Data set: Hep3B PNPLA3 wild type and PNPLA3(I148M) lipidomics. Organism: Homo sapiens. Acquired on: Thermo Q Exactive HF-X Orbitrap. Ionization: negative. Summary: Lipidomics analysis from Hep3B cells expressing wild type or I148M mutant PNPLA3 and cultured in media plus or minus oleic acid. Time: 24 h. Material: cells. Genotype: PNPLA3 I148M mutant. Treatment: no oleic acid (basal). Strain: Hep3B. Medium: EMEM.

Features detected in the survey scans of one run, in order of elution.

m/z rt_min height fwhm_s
867.5490 10.76 5.8e4 7
212.6454 10.76 5.1e4 4
919.5513 10.78 3.2e5 8
736.4928 10.78 1.9e5 7
823.5484 10.78 1.7e5 5
686.4778 10.78 1.7e5 8
771.5182 10.78 1.5e5 6
977.7663 10.78 1.4e5 4
831.6476 10.78 1.2e5 12
849.5640 10.78 9.5e4 5
313.2385 10.78 8.9e4 16
730.6571 10.78 6.5e4 9
747.5217 10.80 3.0e5 6
722.6168 10.80 2.7e5 9
214.5086 10.80 1.8e5 13
439.4157 10.80 1.7e5 10
795.5190 10.80 1.2e5 4
242.9432 10.80 9.4e4 14
1070.6843 10.80 8.8e4 8
212.8815 10.80 7.5e4 7
579.3124 10.80 7.5e4 4
1556.0878 10.81 2.8e5 7
475.3600 10.81 2.7e5 6
701.5840 10.81 2.6e5 9
562.2288 10.81 2.6e5 6
557.2286 10.81 2.4e5 6
806.5350 10.81 2.2e5 5
659.4660 10.81 1.9e5 7
511.3258 10.81 1.8e5 4
433.3297 10.81 1.6e5 4
453.4312 10.81 1.6e5 9
798.5325 10.81 1.6e5 9
264.9342 10.81 1.6e5 8
467.4468 10.81 1.3e5 40
553.3376 10.81 1.3e5 5
720.4973 10.81 1.1e5 4
206.9722 10.81 1.1e5 11
519.3471 10.81 1.0e5 5
914.5762 10.81 9.7e4 4
756.5576 10.81 8.5e4 8
840.5316 10.81 7.8e4 7
517.2625 10.81 7.7e4 4
299.2592 10.81 7.0e4 7
204.0408 10.81 6.9e4 7
421.2264 10.81 6.1e4 7
857.8343 10.81 5.3e4 11
732.4977 10.82 2.5e5 4
781.6315 10.82 2.4e5 12
473.3440 10.82 2.3e5 5
325.1842 10.82 2.2e5 9
479.3511 10.82 1.7e5 7
485.2723 10.82 1.5e5 5
1453.0951 10.82 1.5e5 10
265.1478 10.82 1.5e5 4
821.5302 10.82 1.2e5 4
297.1531 10.82 1.1e5 12
315.2538 10.82 9.8e4 8
545.3464 10.82 9.6e4 6
761.6041 10.82 7.9e4 7
227.0921 10.82 6.5e4 8
495.4779 10.82 5.1e4 12
285.9086 10.82 4.6e4 4
455.4106 10.84 1.9e5 9
483.4415 10.84 1.6e5 7
944.5639 10.84 1.6e5 9
242.1759 10.84 1.3e5 9
1027.2524 10.84 1.3e5 4
1489.1699 10.84 1.3e5 8
1025.2530 10.84 1.2e5 6
329.2333 10.84 1.2e5 8
504.3542 10.84 1.2e5 6
397.3684 10.84 1.1e5 9
339.1999 10.84 1.1e5 16
233.9302 10.84 1.0e5 8
503.3723 10.84 6.7e4 6
815.6493 10.85 3.0e5 11
1456.0591 10.85 2.7e5 6
822.5303 10.85 2.3e5 7
735.5812 10.85 2.2e5 11
734.5365 10.85 1.8e5 4
830.5992 10.85 1.6e5 5
1447.1208 10.85 1.6e5 4
1568.0684 10.85 1.5e5 6
297.1624 10.85 1.5e5 14
474.2857 10.85 1.4e5 13
886.5051 10.85 1.2e5 12
880.4873 10.85 1.2e5 7
902.5911 10.85 1.1e5 14
715.6126 10.85 1.1e5 5
481.4624 10.85 9.1e4 12
699.6161 10.85 8.6e4 9
244.9851 10.85 8.3e4 4
808.5509 10.85 8.1e4 10
832.6498 10.85 7.8e4 8
742.4988 10.85 6.5e4 6
228.9052 10.85 6.5e4 5
864.5564 10.87 1.5e5 5
770.5744 10.87 1.0e5 4
1500.1412 10.87 6.9e4 6
249.9778 10.88 2.8e5 8
898.4828 10.88 2.3e5 6
648.4827 10.88 2.2e5 4
762.1274 10.88 2.0e5 10
768.6800 10.88 1.2e5 6
1465.0725 10.88 1.1e5 7
267.0098 10.88 8.5e4 8
892.4655 10.90 2.0e5 6
750.6085 10.90 1.7e5 11
691.5112 10.91 3.1e5 15
1526.0222 10.91 2.7e5 5
756.4107 10.91 1.4e5 6
241.9960 10.93 8.7e4 6
1552.0355 10.94 1.6e5 4
294.1796 10.94 8.3e4 4
751.5737 10.96 1.0e5 5
864.5756 10.97 3.2e5 9
662.4773 10.97 3.2e5 5
772.5147 10.97 2.8e5 13
912.5200 10.97 1.6e5 22
747.6207 10.97 1.3e5 6
913.5700 10.97 1.1e5 10
344.9793 10.97 7.3e4 13
713.5608 10.99 1.8e5 4
1577.0791 11.00 2.7e5 6
906.5024 11.00 2.5e5 20
887.5574 11.00 2.3e5 14
248.9730 11.00 1.4e5 13
768.5155 11.00 1.1e5 5
776.9584 11.02 3.1e5 10
865.5799 11.02 2.0e5 6
1082.6860 11.02 1.0e5 5
1641.0949 11.05 3.0e5 4
1576.0749 11.05 1.5e5 17
1547.0880 11.05 1.5e5 7
1570.0836 11.06 3.2e5 9
776.6775 11.06 2.1e5 13
890.5256 11.06 1.6e5 19
783.9081 11.06 1.5e5 18
928.6064 11.07 3.0e5 12
806.5737 11.07 2.1e5 10
785.5188 11.09 1.7e5 5
411.3840 11.09 1.6e5 30
748.5168 11.09 1.2e5 9
206.6400 11.10 2.1e5 11
956.5197 11.10 1.8e5 10
828.0191 11.10 1.2e5 4
761.5329 11.12 3.2e5 9
819.6797 11.12 2.9e5 8
782.8882 11.12 2.9e5 19
770.2781 11.12 2.8e5 19
826.9769 11.12 2.2e5 7
776.9224 11.12 2.2e5 8
1626.0936 11.12 2.0e5 12
206.6454 11.12 2.0e5 12
771.2681 11.12 1.6e5 18
816.5310 11.12 1.4e5 5
206.8958 11.12 1.2e5 9
827.1273 11.13 2.0e5 8
782.5325 11.15 1.5e5 6
756.4780 11.15 1.3e5 6
244.9854 11.15 1.2e5 6
1420.0383 11.16 1.8e5 6
907.5074 11.16 1.5e5 17
1634.1373 11.18 2.9e5 10
921.5668 11.18 2.7e5 11
864.5663 11.18 2.3e5 13
962.5328 11.18 1.3e5 5
774.5295 11.19 1.7e5 6
214.1344 11.19 1.0e5 11
860.5454 11.21 3.2e5 11
453.4312 11.21 1.2e5 16
776.1302 11.22 1.8e5 6
701.5863 11.22 1.5e5 4
785.5179 11.22 1.2e5 4
823.5492 11.24 1.8e5 4
439.4155 11.24 1.4e5 7
1446.0506 11.25 2.2e5 10
1616.0889 11.25 1.5e5 8
689.5605 11.26 1.9e5 9
1592.0871 11.26 1.8e5 8
455.4106 11.26 1.2e5 4
752.5274 11.28 3.2e5 10
1574.0411 11.28 2.6e5 4
732.6949 11.29 2.8e5 5
744.3908 11.29 2.6e5 5
731.6219 11.29 2.1e5 12
733.6843 11.29 1.5e5 6
1501.0240 11.31 2.1e5 4
302.8330 11.31 2.0e5 7
1454.0222 11.31 1.9e5 6
1601.0591 11.32 2.0e5 6
690.5648 11.32 1.6e5 6
473.2824 11.34 2.1e5 13
200.6402 11.34 1.7e5 15
299.9187 11.34 1.4e5 4
899.5656 11.35 3.2e5 12
1527.0414 11.35 2.4e5 5
770.7233 11.37 3.0e5 10
1518.0739 11.37 2.3e5 12
1562.1267 11.37 2.3e5 18
222.8778 11.37 2.2e5 21
325.1841 11.37 2.1e5 17
744.5470 11.37 1.6e5 4
886.0425 11.38 2.9e5 9
232.9313 11.38 2.6e5 7
809.2292 11.38 2.1e5 10
200.6450 11.38 1.6e5 15
221.6442 11.40 2.4e5 3
221.6382 11.40 2.2e5 5
758.4002 11.41 2.5e5 9
764.9216 11.41 2.4e5 9
1647.0678 11.41 2.3e5 4
1015.5086 11.41 2.3e5 7
795.9751 11.41 2.3e5 10
802.1530 11.41 2.1e5 7
302.8281 11.42 2.2e5 29
894.4821 11.44 3.1e5 9
802.9723 11.44 2.5e5 9
299.9191 11.45 2.6e5 3
226.9780 11.45 2.0e5 8
701.5849 11.45 1.8e5 6
799.5336 11.47 1.7e5 9
1299.7766 11.48 1.9e5 7
894.5480 11.48 1.3e5 12
1587.1414 11.50 2.9e5 15
1544.0892 11.50 1.4e5 5
932.5184 11.51 1.5e5 17
1613.1560 11.51 1.2e5 7
819.5510 11.51 1.1e5 11
1481.0426 11.53 7.5e4 7
916.5398 11.53 6.7e4 6
1472.0695 11.54 2.2e5 12
1499.0873 11.56 2.6e5 12
844.4658 11.56 1.3e5 13
939.5392 11.56 8.3e4 4
313.2385 11.56 8.0e4 15
714.1600 11.56 7.4e4 4
1506.0569 11.56 5.7e4 6
236.1052 11.57 9.4e4 15
483.4419 11.59 9.8e4 60
958.5328 11.59 7.5e4 9
815.6044 11.60 2.1e5 21
795.6347 11.60 9.1e4 16
901.5035 11.60 9.0e4 7
1457.0404 11.60 8.4e4 4
297.1622 11.60 7.0e4 10
1568.0891 11.62 2.4e5 10
1594.1026 11.62 1.6e5 15
1542.0703 11.62 1.2e5 8
850.4834 11.62 1.1e5 13
1500.0900 11.62 9.8e4 11
1574.0379 11.62 9.1e4 5
219.8783 11.62 8.9e4 11
859.5876 11.62 7.8e4 9
1567.0735 11.62 7.7e4 7
397.3687 11.62 6.8e4 14
1619.1078 11.62 5.7e4 7
878.5164 11.63 2.5e5 9
894.4829 11.63 1.9e5 10
890.5917 11.63 1.5e5 11
860.5854 11.63 1.1e5 10
719.5868 11.63 1.1e5 16
746.4329 11.63 1.1e5 6
740.1455 11.63 1.1e5 6
817.2962 11.63 1.0e5 4
803.8455 11.63 9.9e4 6
734.6867 11.63 9.7e4 6
1622.0626 11.63 9.4e4 4
226.9783 11.63 8.2e4 10
202.6325 11.63 7.5e4 9
329.0326 11.63 6.9e4 9
202.6373 11.63 6.4e4 5
777.6323 11.65 2.4e5 21
876.4991 11.65 2.0e5 10
1552.0571 11.65 1.9e5 8
870.4816 11.65 1.9e5 10
900.4994 11.65 1.9e5 11
1482.0523 11.65 1.1e5 11
723.4979 11.65 1.1e5 11
1503.0468 11.65 7.4e4 6
810.9591 11.65 6.2e4 8
426.4035 11.65 5.3e4 7
299.9191 11.66 1.3e5 10
854.5121 11.66 9.4e4 13
938.5354 11.66 8.7e4 15
474.2860 11.66 7.8e4 12
831.6481 11.66 7.7e4 15
763.6003 11.67 1.4e5 5
900.5688 11.67 9.4e4 9
904.5343 11.67 8.7e4 14
495.4786 11.67 7.0e4 14
906.5012 11.67 5.4e4 6
715.6112 11.69 1.2e5 14
703.5115 11.69 8.4e4 11
702.5886 11.69 7.2e4 10
704.5232 11.70 1.8e5 11
814.5015 11.70 7.8e4 5
271.2281 11.70 6.7e4 12
858.5257 11.72 2.0e5 5
1493.1313 11.72 7.2e4 5
845.5359 11.73 1.2e5 6
736.5826 11.75 1.1e5 17
1517.1449 11.75 1.0e5 9
1529.1453 11.75 9.7e4 8
705.5235 11.75 9.3e4 25
527.4664 11.75 6.2e4 7
1563.1325 11.76 1.4e5 11
734.5355 11.76 1.4e5 11
797.1799 11.76 1.1e5 11
1550.2115 11.77 2.7e5 8
1555.1636 11.77 1.8e5 7
933.5786 11.77 1.7e5 10
927.5619 11.77 1.6e5 10
795.5910 11.77 1.2e5 8
239.0924 11.77 5.1e4 7
804.2108 11.79 1.4e5 6
791.0803 11.79 1.3e5 8
1589.1474 11.79 9.3e4 8
798.0213 11.81 1.4e5 8
930.6228 11.81 1.1e5 7
722.5127 11.81 9.9e4 8
821.6671 11.81 9.4e4 11
835.5735 11.81 8.3e4 13
784.1209 11.81 7.0e4 17
233.9303 11.81 5.8e4 7
1543.1654 11.82 3.2e5 10
797.6914 11.82 2.4e5 6
1539.1316 11.82 1.0e5 7
1325.7944 11.82 7.6e4 5
207.1490 11.82 7.3e4 11
227.0923 11.82 7.1e4 5
241.9961 11.82 7.1e4 17
1588.1379 11.82 5.7e4 6
790.6270 11.83 1.8e5 10
964.5516 11.83 1.3e5 12
787.5720 11.83 1.1e5 13
1571.1059 11.83 9.0e4 9
1598.1332 11.83 8.6e4 10
302.8279 11.83 7.5e4 21
300.0964 11.83 6.1e4 12
1574.1327 11.85 2.8e5 11
790.6472 11.85 1.9e5 11
904.6075 11.85 1.7e5 12
1612.1508 11.85 1.6e5 11
892.6083 11.85 8.6e4 7
899.5672 11.86 2.4e5 9
582.5103 11.86 2.1e5 9
958.5337 11.86 1.4e5 15
650.4976 11.86 1.3e5 8
829.0259 11.86 7.7e4 12
769.5586 11.88 3.1e5 13
731.5411 11.88 2.9e5 24
1536.1130 11.88 1.7e5 18
832.5884 11.88 1.5e5 17
926.5359 11.88 1.1e5 16
790.9634 11.88 8.9e4 8
828.1214 11.88 7.7e4 10
207.1439 11.88 7.2e4 13
1575.1385 11.89 2.6e5 11
920.5172 11.89 1.1e5 24
1614.1580 11.89 1.0e5 8
828.1492 11.89 1.0e5 8
1636.1504 11.89 9.7e4 6
790.1592 11.89 9.4e4 14
790.9822 11.89 8.7e4 14
787.5973 11.89 8.0e4 7
807.5510 11.89 7.1e4 5
794.5715 11.91 2.8e5 15
920.5639 11.91 1.9e5 12
1638.1648 11.91 1.1e5 8
905.6112 11.91 8.8e4 19
495.4783 11.91 7.8e4 40
1607.1950 11.91 7.6e4 8
708.5461 11.92 2.5e5 6
1600.1499 11.92 1.7e5 9
965.5550 11.92 6.8e4 12
818.5450 11.92 6.6e4 13
922.5786 11.94 3.1e5 17
810.5670 11.94 3.0e5 16
1099.2713 11.94 2.3e5 6
1525.1030 11.94 6.5e4 5
875.5658 11.95 2.9e5 10
1549.1080 11.95 1.5e5 13
223.0280 11.95 1.2e5 11
1517.1314 11.95 1.0e5 8
239.0593 11.95 8.7e4 10
741.4880 11.95 7.9e4 4
1640.1733 11.95 5.4e4 8
799.5388 11.95 5.3e4 11
938.5854 11.96 8.9e4 4
1486.0824 11.96 6.5e4 9
468.4503 11.96 5.7e4 14
756.5558 11.98 1.5e5 14
1506.0566 11.98 9.7e4 5
214.5101 11.99 1.6e5 30
764.9107 11.99 1.1e5 8
764.1196 11.99 1.0e5 8
482.3358 11.99 6.8e4 28
297.1621 11.99 6.5e4 17
884.5642 12.01 2.3e5 16
